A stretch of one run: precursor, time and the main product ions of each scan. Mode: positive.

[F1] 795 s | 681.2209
257.124, 10% | 301.068, 9% | 343.228, 19% | 392.251, 9% | 455.323, 13% | 554.322, 9% | 554.364, 9% | 641.437, 10% | 656.495, 10% | 681.218, 100%

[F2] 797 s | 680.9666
147.107, 21% | 275.189, 20% | 343.223, 25% | 429.282, 21% | 438.787, 22% | 487.995, 20% | 494.335, 20% | 648.415, 21% | 672.456, 21% | 680.969, 100%

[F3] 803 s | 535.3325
146.919, 13% | 155.036, 16% | 169.014, 12% | 195.010, 13% | 294.055, 14% | 445.269, 12% | 459.829, 17% | 469.402, 13% | 503.902, 13% | 535.336, 100%

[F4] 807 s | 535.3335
158.968, 14% | 163.002, 24% | 196.080, 11% | 233.017, 11% | 267.074, 11% | 397.161, 13% | 420.187, 11% | 491.268, 11% | 533.441, 12% | 535.333, 100%

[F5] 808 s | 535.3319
163.001, 13% | 183.067, 21% | 231.098, 11% | 232.048, 11% | 263.161, 14% | 295.052, 12% | 364.918, 13% | 399.260, 11% | 469.989, 11% | 535.335, 100%

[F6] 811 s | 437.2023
135.012, 16% | 163.003, 24% | 235.026, 11% | 277.176, 11% | 327.233, 27% | 334.959, 12% | 373.200, 11% | 397.262, 11% | 435.338, 11% | 437.202, 100%

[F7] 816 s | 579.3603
201.067, 12% | 217.079, 21% | 255.104, 12% | 271.188, 12% | 310.987, 13% | 327.233, 20% | 329.246, 14% | 371.230, 13% | 383.082, 13% | 579.361, 100%

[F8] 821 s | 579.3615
184.955, 9% | 184.990, 10% | 210.901, 11% | 213.014, 10% | 246.076, 12% | 327.233, 34% | 328.227, 21% | 356.022, 14% | 411.166, 10% | 579.363, 100%

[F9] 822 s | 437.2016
158.967, 23% | 198.096, 13% | 207.073, 14% | 213.011, 14% | 303.131, 15% | 310.149, 14% | 327.236, 24% | 368.225, 14% | 369.161, 15% | 437.203, 100%

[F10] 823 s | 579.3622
165.014, 11% | 235.029, 13% | 235.138, 11% | 252.039, 11% | 255.062, 15% | 297.115, 13% | 327.233, 12% | 373.237, 23% | 447.362, 12% | 579.362, 100%

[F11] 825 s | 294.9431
115.965, 100% | 116.971, 21% | 117.963, 52% | 118.959, 13% | 119.959, 11% | 133.975, 14% | 135.123, 8% | 145.098, 7% | 158.967, 8% | 160.970, 7%

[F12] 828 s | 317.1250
94.906, 17% | 126.129, 21% | 141.084, 16% | 148.987, 25% | 153.933, 24% | 165.985, 17% | 235.856, 21% | 273.078, 17% | 315.194, 17% | 317.125, 100%

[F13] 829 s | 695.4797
156.030, 21% | 159.144, 19% | 294.941, 24% | 352.223, 22% | 411.273, 29% | 475.316, 18% | 517.409, 19% | 538.027, 19% | 660.482, 29% | 695.478, 100%

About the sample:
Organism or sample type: Mus musculus
Acquired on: maXis
Method: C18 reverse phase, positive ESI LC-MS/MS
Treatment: drinking water only (control)
Time: day of treatment: d6
Material: feces
Treatment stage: Treatment
